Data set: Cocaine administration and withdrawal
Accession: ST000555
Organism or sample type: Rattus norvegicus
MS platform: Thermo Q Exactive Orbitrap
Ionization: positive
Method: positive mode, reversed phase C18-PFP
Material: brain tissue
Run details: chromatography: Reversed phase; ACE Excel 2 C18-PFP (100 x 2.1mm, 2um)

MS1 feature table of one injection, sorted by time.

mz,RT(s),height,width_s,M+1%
414.3,328,5.2e4,3,-
399.4,329,1.6e5,2,30
500.3,329,1.3e5,2,-
288.0,329,4.9e4,2,-
580.3,329,4.5e4,7,-
956.2,329,3.6e4,4,-
264.5,329,6.7e4,2,-
563.6,329,4.3e4,4,-
569.2,329,4.3e4,3,-
613.5,329,3.6e4,2,-
272.3,330,9.5e4,2,-
565.9,330,8.3e4,3,-
281.3,330,7.2e4,2,-
569.6,330,5.8e4,3,-
607.1,330,5.6e4,3,-
536.4,330,4.0e4,5,-
280.3,330,9.4e4,2,-
605.4,330,6.5e4,3,-
570.4,330,4.7e4,4,-
375.4,330,1.5e5,2,-
353.4,330,5.3e4,2,-
621.2,330,3.5e4,3,-
610.3,331,7.3e4,5,-
679.7,331,5.5e4,4,-
424.3,331,4.2e4,7,-
546.5,331,3.7e4,5,-
629.3,331,3.7e4,4,-
443.4,331,3.6e4,9,-
471.8,331,3.4e4,7,-
473.4,331,3.4e4,5,-
256.9,332,6.0e4,11,-
664.4,332,8.6e4,3,32
288.5,332,4.6e4,10,-
628.3,332,3.7e4,5,-
769.9,332,3.4e4,6,-
351.3,332,9.7e4,2,27
329.2,332,4.9e4,4,-
345.3,332,4.4e4,10,-
770.5,333,1.5e5,6,55
680.2,333,9.6e4,5,67
420.2,333,8.2e4,2,-
663.4,333,6.8e4,4,-
792.6,333,6.0e4,6,79
518.4,333,5.8e4,3,-
425.4,333,5.7e4,3,-
333.2,333,4.9e4,3,-
421.2,333,4.2e4,5,-
517.7,333,4.1e4,3,-
468.2,333,3.9e4,4,-
334.2,333,3.8e4,2,-
476.5,333,3.7e4,2,-
604.4,333,3.7e4,4,-
512.3,333,3.5e4,3,-
332.1,333,1.1e5,3,-
454.3,333,6.9e4,2,-
292.2,333,5.8e4,2,-
297.3,333,4.0e4,2,-
356.2,333,3.6e4,5,-
336.3,333,3.4e4,4,-
379.3,334,9.9e4,2,-
778.5,334,8.7e4,2,62
315.1,334,8.1e4,3,-
330.2,334,6.9e4,3,-
380.3,334,4.7e4,3,-
665.7,334,3.7e4,3,-
777.8,334,4.5e4,3,-
792.2,334,6.9e4,2,-
678.2,334,5.6e4,2,-
959.2,335,1.3e5,2,-
325.3,335,1.0e5,2,-
638.3,335,8.5e4,6,-
303.3,335,7.0e4,2,-
308.4,335,6.4e4,2,-
316.2,335,5.6e4,4,-
357.3,335,4.3e4,4,-
666.5,335,4.2e4,2,-
981.3,335,3.5e4,2,-
636.2,335,1.3e5,2,36
677.8,335,9.9e4,2,-
641.5,335,6.4e4,5,-
745.8,335,4.1e4,2,-
355.2,336,9.4e4,2,-
730.4,336,5.1e4,2,66
422.2,336,1.3e5,2,38
728.3,336,9.2e4,7,68
301.2,336,8.3e4,2,-
427.3,336,7.3e4,3,39
694.4,336,4.0e4,3,-
341.3,336,3.4e4,8,-
820.6,337,8.3e4,7,-
279.3,337,6.1e4,3,-
474.8,337,3.7e4,3,-
335.3,337,4.2e4,4,-
360.2,337,3.5e4,3,-
96.9,337,1.1e5,3,-
114.2,337,7.6e4,5,-
103.2,337,3.7e4,6,-
271.3,337,3.6e4,3,-
461.4,338,6.7e4,2,36
511.5,338,3.7e4,6,-
